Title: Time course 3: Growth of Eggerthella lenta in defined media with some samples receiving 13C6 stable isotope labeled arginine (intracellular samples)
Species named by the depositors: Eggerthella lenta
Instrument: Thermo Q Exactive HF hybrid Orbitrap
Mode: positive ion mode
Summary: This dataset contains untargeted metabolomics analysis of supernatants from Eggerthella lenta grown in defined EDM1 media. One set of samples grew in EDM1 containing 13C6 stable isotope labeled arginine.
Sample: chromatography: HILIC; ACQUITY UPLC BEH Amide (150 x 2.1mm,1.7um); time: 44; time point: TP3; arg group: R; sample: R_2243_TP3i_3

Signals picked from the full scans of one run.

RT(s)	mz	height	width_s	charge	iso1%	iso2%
576	113.1075	5.5e4	12	-	-	-
576	159.0268	7.0e4	25	-	-	-
576	562.3440	6.6e4	8	2	79	-
577	214.0633	1.5e5	6	-	-	-
577	214.1192	1.0e5	7	-	-	-
577	127.0868	6.3e4	6	-	-	-
577	60.0446	5.2e5	19	-	-	-
577	113.0711	3.7e5	7	-	-	-
577	95.0493	3.5e5	34	-	-	-
577	105.0449	2.1e5	5	-	-	-
577	417.0838	1.5e5	5	-	-	-
577	116.0948	1.1e5	3	-	-	-
577	235.0224	7.8e4	7	-	-	-
577	106.0500	6.5e4	14	-	-	-
577	197.1672	6.4e4	5	-	-	-
577	419.0844	6.3e4	7	-	-	-
577	141.1026	5.4e4	7	-	-	-
577	194.1597	5.0e4	5	-	-	-
577	192.1018	4.4e4	26	-	-	-
577	606.3701	4.2e4	5	-	-	-
578	195.1235	5.0e4	3	-	-	-
578	182.1906	4.3e4	23	-	-	-
579	184.9858	6.8e5	17	-	-	-
579	116.0908	5.6e5	2	-	-	-
579	186.9813	2.7e5	14	-	-	-
579	282.0582	2.5e5	4	-	-	-
579	191.1146	1.6e5	4	-	-	-
579	196.1811	1.5e5	2	-	-	-
579	141.9836	1.2e5	5	-	-	-
579	106.0864	9.4e4	73	-	-	-
579	284.9938	7.1e4	10	-	-	-
579	161.9698	6.0e4	14	-	-	-
579	169.0973	4.9e4	33	-	-	-
579	157.0741	4.4e4	5	-	-	-
580	143.9592	2.5e5	13	-	-	-
580	175.1121	2.8e5	3	-	-	-
580	139.9881	2.1e5	13	-	-	-
580	98.9614	8.5e4	10	-	-	-
580	286.9942	7.3e4	5	-	-	-
580	114.9565	5.3e4	7	-	-	-
580	196.2180	4.2e4	4	-	-	-
580	200.0750	4.2e4	9	-	-	-
581	142.0039	1.7e5	2	-	-	-
581	140.9959	1.6e5	13	-	-	-
581	198.1814	1.1e5	6	-	-	-
581	142.9915	5.2e4	12	-	-	-
581	150.1128	5.0e4	23	-	-	-
582	214.9722	1.7e5	15	-	-	-
582	213.2129	1.5e5	16	-	-	-
582	116.9720	7.1e4	11	-	-	-
582	218.1535	4.5e4	12	-	-	-
582	214.1453	3.6e5	7	-	-	-
582	236.9570	7.5e4	15	-	-	-
582	382.9711	4.0e4	12	-	-	-
583	145.9547	9.5e4	16	-	-	-
583	74.0981	4.8e4	5	-	-	-
583	214.1497	3.2e5	11	-	-	-
583	158.0355	4.8e4	9	-	-	-
583	288.1965	4.4e4	14	-	-	-
584	293.9079	6.2e4	13	-	-	-
585	196.1796	1.7e5	6	-	-	-
585	231.1299	7.6e4	6	-	-	-
585	90.0551	5.4e5	4	-	-	-
585	133.1052	3.5e5	9	1	7	-
585	136.0620	1.8e5	17	-	-	-
585	74.0602	1.5e5	19	-	-	-
585	664.1182	5.9e4	3	-	-	-
586	198.1771	2.6e5	16	-	-	-
586	61.0399	1.6e5	7	-	-	-
586	494.8129	8.2e4	35	-	-	-
586	215.1517	4.3e4	6	-	-	-
586	70.0653	5.2e5	15	-	-	-
586	60.0446	4.4e5	7	-	-	-
586	196.1657	3.6e5	6	-	-	-
586	215.0808	9.4e4	3	-	-	-
586	197.1682	9.3e4	15	-	-	-
586	214.0523	7.6e4	4	-	-	-
586	158.0195	5.8e4	8	-	-	-
587	214.1225	8.0e4	7	-	-	-
587	106.0500	6.7e4	14	-	-	-
587	118.0883	4.2e4	14	-	-	-
588	87.0918	2.3e5	5	-	-	-
588	185.9834	8.0e4	10	-	-	-
588	60.0446	4.2e5	2	-	-	-
588	370.8401	4.7e4	9	-	-	-
589	214.1156	1.2e5	7	-	-	-
590	213.2127	1.2e5	9	-	-	-
590	198.1769	2.2e5	5	-	-	-
590	86.0602	1.8e5	8	-	-	-
590	193.9299	1.0e5	12	-	-	-
590	144.9570	6.4e4	8	-	-	-
590	348.8581	5.7e4	11	-	-	-
590	303.8845	4.1e4	8	-	-	-
591	214.0706	3.9e5	11	-	-	-
591	95.0493	3.6e5	17	-	-	-
591	74.0601	1.7e5	5	-	-	-
591	61.0398	1.6e5	5	-	-	-
591	142.9482	1.3e5	8	-	-	-
591	234.9565	8.0e4	14	-	-	-
591	196.1528	6.6e4	7	-	-	-
